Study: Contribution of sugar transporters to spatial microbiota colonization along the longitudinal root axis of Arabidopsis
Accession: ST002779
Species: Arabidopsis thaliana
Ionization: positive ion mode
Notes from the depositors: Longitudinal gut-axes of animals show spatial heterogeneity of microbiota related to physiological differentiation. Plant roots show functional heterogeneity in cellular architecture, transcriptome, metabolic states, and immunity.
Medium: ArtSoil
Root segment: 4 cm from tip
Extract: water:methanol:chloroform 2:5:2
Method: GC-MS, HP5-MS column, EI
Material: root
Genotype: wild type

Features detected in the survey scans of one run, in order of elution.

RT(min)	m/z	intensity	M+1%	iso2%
6.96	167.073	2.8e3	19	-
6.96	152.050	8.6e3	14	-
6.97	131.072	2.5e3	-	-
7.01	208.090	4.4e3	-	-
7.01	143.082	2.8e3	-	-
7.01	116.016	1.9e4	-	-
7.01	158.007	1.6e4	20	-
7.01	113.022	1.5e4	-	-
7.01	136.042	1.4e4	-	-
7.01	143.991	1.3e4	18	-
7.01	176.039	1.2e4	-	-
7.01	86.971	9.6e3	-	-
7.01	99.014	9.5e3	-	-
7.01	121.024	8.9e3	-	-
7.01	87.003	8.2e3	-	-
7.01	165.061	8.0e3	-	-
7.01	129.976	7.2e3	-	-
7.01	104.001	7.0e3	-	-
7.01	144.064	6.7e3	-	-
7.01	62.997	6.6e3	-	-
7.01	189.064	6.3e3	-	-
7.01	66.520	6.3e3	-	-
7.01	147.437	6.3e3	-	-
7.01	147.465	6.1e3	-	-
7.01	137.031	5.5e3	-	-
7.01	114.021	5.4e3	-	-
7.01	67.016	5.2e3	-	-
7.01	129.050	5.1e3	-	-
7.01	113.945	5.0e3	-	-
7.01	73.330	4.8e3	-	-
7.01	62.011	4.1e3	-	-
7.01	79.507	4.0e3	-	-
7.01	145.073	3.7e3	-	-
7.01	84.997	3.6e3	-	-
7.01	224.077	2.5e3	-	-
7.01	147.555	2.4e3	-	-
7.01	308.955	2.2e3	-	-
7.02	191.191	3.4e3	-	-
7.02	85.045	2.7e3	-	-
7.03	269.990	7.0e3	-	-
7.03	177.072	5.4e3	21	-
7.03	219.084	4.5e3	-	-
7.03	222.934	4.4e3	-	-
7.03	281.047	3.2e3	-	-
7.03	270.985	2.8e3	-	-
7.03	178.974	2.7e3	-	-
7.03	250.968	1.4e4	-	-
7.03	339.034	1.3e4	-	-
7.03	248.985	9.7e3	25	-
7.03	323.003	8.9e3	-	-
7.03	153.990	7.0e3	32	-
7.03	190.998	6.7e3	-	-
7.03	192.984	5.2e3	-	-
7.03	340.035	5.1e3	-	-
7.03	285.005	4.7e3	25	-
7.03	359.061	4.7e3	-	-
7.03	222.936	4.5e3	-	-
7.03	325.011	4.4e3	-	-
7.03	252.974	4.0e3	-	-
7.03	341.032	3.5e3	-	-
7.03	324.004	3.4e3	-	-
7.03	251.968	3.2e3	-	-
7.03	357.224	3.1e3	-	-
7.03	265.016	2.8e3	-	-
7.04	155.050	7.6e3	-	-
7.04	236.952	3.7e3	-	-
7.04	81.033	2.3e3	-	-
7.04	207.030	7.3e3	22	16
7.05	113.082	5.7e3	12	-
7.05	98.057	2.4e3	-	-
7.05	117.046	6.8e3	-	-
7.05	157.089	3.0e3	15	-
7.05	131.080	3.1e3	-	-
7.07	262.144	3.8e3	-	-
7.09	71.048	8.6e3	-	-
7.09	101.040	5.4e3	14	-
7.09	129.070	2.6e3	-	-
7.09	111.066	3.2e3	-	-
7.10	151.039	2.6e3	-	-
7.12	75.104	4.5e3	-	-
7.12	117.068	4.4e3	-	-
7.14	137.057	2.8e3	-	-
7.15	91.052	2.4e3	-	-
7.16	86.095	1.4e4	9	-
7.16	152.050	4.4e3	18	-
7.16	135.055	2.3e3	-	-
7.16	266.995	1.2e4	-	-
7.17	355.065	1.7e4	36	25
7.17	267.996	4.4e3	-	-
7.17	85.038	4.7e3	-	-
7.20	369.112	2.3e3	-	-
7.22	207.028	2.2e3	-	-
7.22	131.032	1.6e4	14	17
7.22	66.019	7.7e3	-	-
7.22	191.088	4.9e3	-	-
7.22	150.050	3.0e3	-	-
7.24	157.066	9.4e3	12	6
7.27	129.035	2.8e3	-	-
7.27	187.113	9.7e3	-	-
7.27	117.035	9.7e3	-	-
7.27	131.042	5.4e3	-	-
7.30	266.995	7.4e3	-	-
7.30	355.064	7.3e3	34	23
7.33	131.034	5.1e3	-	-
7.34	131.065	2.5e3	-	-
7.34	165.057	1.6e4	16	-
7.34	149.055	8.6e3	18	-
7.34	178.066	3.4e3	-	-
7.35	106.063	5.8e3	-	-
7.35	195.103	4.6e3	15	-
7.35	82.529	2.7e3	-	-
7.39	89.040	2.3e3	-	-
7.40	133.039	3.1e3	-	-
7.40	282.194	2.5e3	-	-
7.40	207.027	1.6e4	19	16
7.40	190.997	6.6e3	22	29
7.40	70.064	6.4e3	-	-
7.40	249.983	5.3e3	-	-
7.40	250.989	5.2e3	-	-
7.40	150.049	3.1e3	-	-
7.40	117.019	2.8e3	-	-
7.40	299.060	2.5e3	28	20
7.40	86.094	1.0e4	8	-
7.40	131.033	7.5e3	-	-
7.40	205.014	3.5e3	21	-
7.40	285.039	2.8e3	-	-
7.40	353.079	2.5e3	-	-
7.41	69.068	4.4e3	-	-
7.42	355.061	2.5e3	-	-
7.42	67.052	6.6e3	-	-
7.42	109.098	5.8e3	13	-
7.42	68.060	3.6e3	-	-
7.42	124.120	3.0e3	-	-
7.42	95.082	2.5e3	-	-
7.43	97.098	5.7e3	13	-
7.43	82.075	3.8e3	-	-
7.43	81.067	2.3e3	-	-
7.44	133.010	1.0e4	-	-
7.44	134.991	1.0e4	-	-
7.44	281.043	9.6e3	-	-
7.44	89.039	5.2e3	11	20
7.44	115.001	3.2e3	-	-
7.44	118.994	2.5e3	-	-
7.44	120.980	2.4e3	-	-
7.44	180.979	2.3e3	-	-
7.45	133.044	1.9e4	-	-
7.45	211.023	1.7e4	-	-
7.45	256.065	1.3e4	-	-
7.45	195.001	1.2e4	14	-
7.45	98.004	8.5e3	-	-
7.45	135.037	3.6e3	-	-
7.45	180.948	2.7e3	-	-
7.45	120.982	2.7e3	-	-
7.47	131.035	4.8e3	-	-
7.52	130.066	1.3e4	-	-
7.52	187.087	2.9e3	-	-
7.52	60.025	2.9e3	-	-
7.52	110.020	9.6e3	6	-
7.55	86.041	1.9e4	11	10
7.55	102.036	1.6e4	-	-
7.55	60.030	1.4e4	-	-
7.55	119.074	1.3e4	14	5
7.55	146.079	1.3e4	-	-
7.55	104.053	1.3e4	-	-
7.55	99.036	1.0e4	-	-
7.55	72.037	7.4e3	-	-
7.55	102.068	6.6e3	-	-
7.55	131.040	5.4e3	-	-
7.55	116.045	5.3e3	-	-
7.55	101.055	4.3e3	-	-
7.55	189.085	3.5e3	-	-
7.55	105.061	3.4e3	-	-
7.55	100.053	2.9e3	-	-
7.55	70.021	2.6e3	-	-
7.55	171.074	7.7e3	-	-
7.55	162.074	7.0e3	-	-
7.55	61.020	6.9e3	-	-
7.55	133.185	5.1e3	-	-
7.55	100.007	4.8e3	-	-
7.55	71.020	2.3e3	-	-
7.57	210.998	1.8e4	-	-
7.57	253.043	5.5e3	-	-
7.57	211.997	3.2e3	-	-
7.57	237.013	2.6e3	22	13
7.59	131.034	5.5e3	-	-
7.60	188.089	5.0e3	-	-
7.60	172.058	4.0e3	-	-
7.60	216.084	5.1e3	-	-
7.60	117.070	3.4e3	-	-
7.61	71.084	1.0e4	-	-
7.61	85.100	4.9e3	-	-
7.61	70.076	2.6e3	-	-
7.69	228.061	2.5e3	-	-
7.74	131.080	2.7e3	-	-
7.78	117.071	9.8e3	-	-
7.80	90.019	2.8e3	-	-
7.80	76.023	1.8e4	-	-
7.80	91.035	1.8e4	-	-
7.80	107.017	1.6e4	-	-
7.80	108.024	1.4e4	-	-
